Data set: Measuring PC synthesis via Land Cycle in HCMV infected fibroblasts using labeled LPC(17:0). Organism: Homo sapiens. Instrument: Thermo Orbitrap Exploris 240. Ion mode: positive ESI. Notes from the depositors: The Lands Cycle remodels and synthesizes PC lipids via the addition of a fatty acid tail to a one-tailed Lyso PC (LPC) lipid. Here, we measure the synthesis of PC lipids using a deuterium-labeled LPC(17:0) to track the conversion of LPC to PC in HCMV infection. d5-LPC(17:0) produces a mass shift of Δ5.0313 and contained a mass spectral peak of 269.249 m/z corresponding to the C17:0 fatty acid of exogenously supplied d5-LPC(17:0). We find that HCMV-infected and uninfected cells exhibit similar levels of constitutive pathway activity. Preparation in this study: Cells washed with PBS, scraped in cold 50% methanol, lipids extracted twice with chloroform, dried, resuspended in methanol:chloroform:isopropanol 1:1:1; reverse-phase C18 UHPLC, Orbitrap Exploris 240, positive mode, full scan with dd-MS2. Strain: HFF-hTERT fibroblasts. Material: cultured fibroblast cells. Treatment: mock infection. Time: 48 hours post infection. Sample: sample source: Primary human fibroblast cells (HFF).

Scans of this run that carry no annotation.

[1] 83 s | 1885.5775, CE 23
187.569 [62]
198.170 [77]
260.819 [74]
347.415 [72]
455.508 [80]
517.883 [81]
590.292 [78]
634.865 [88]
833.620 [78]
1234.193 [85]
1283.860 [81]
1407.761 [100]

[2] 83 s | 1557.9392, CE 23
150.036 [71]
164.728 [72]
192.647 [75]
272.103 [75]
349.872 [79]
366.880 [65]
474.987 [80]
533.702 [100]
842.902 [83]

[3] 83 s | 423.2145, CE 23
59.087 [96]
116.972 [83]
120.077 [92]
187.898 [100]
197.956 [100]

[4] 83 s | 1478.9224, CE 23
637.959 [76]
1008.423 [100]
1260.144 [77]
1472.446 [87]

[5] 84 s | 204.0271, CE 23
53.071 [23]
56.066 [17]
71.985 [20]
78.899 [18]
90.942 [18]
151.187 [17]
166.889 [23]
204.027 [100]

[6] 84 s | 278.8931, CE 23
80.948 [100]
129.880 [32]
258.734 [31]

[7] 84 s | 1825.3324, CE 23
239.753 [98]
1427.634 [100]

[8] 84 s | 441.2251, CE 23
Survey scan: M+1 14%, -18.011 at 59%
69.619 [3]
124.255 [3]
126.562 [3]
136.392 [3]
145.269 [3]
148.200 [3]
153.486 [3]
202.066 [6]
441.224 [100]

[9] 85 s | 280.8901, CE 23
50.801 [85]
53.477 [88]
60.100 [80]
73.705 [98]
79.712 [100]
91.533 [92]
101.532 [88]
109.595 [78]
113.852 [79]
116.006 [76]
120.385 [77]
194.678 [84]

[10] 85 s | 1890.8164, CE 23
184.070 [63]
202.066 [100]
240.679 [64]
452.808 [61]
691.138 [76]
794.840 [64]
899.437 [72]
899.582 [63]
1109.055 [75]
1253.931 [74]
1592.998 [80]

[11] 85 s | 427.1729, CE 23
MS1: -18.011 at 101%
56.031 [14]
65.956 [13]
135.912 [14]
169.990 [13]
174.212 [13]
180.850 [16]
427.173 [100]

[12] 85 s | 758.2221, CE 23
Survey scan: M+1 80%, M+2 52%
80.948 [4]
149.045 [7]
167.056 [10]
221.085 [10]
225.044 [11]
239.095 [20]
281.051 [24]
295.104 [4]
299.062 [100]
341.019 [13]
347.207 [3]
355.070 [33]
359.028 [37]
369.123 [4]
415.036 [35]
429.088 [56]
503.107 [48]
758.223 [9]
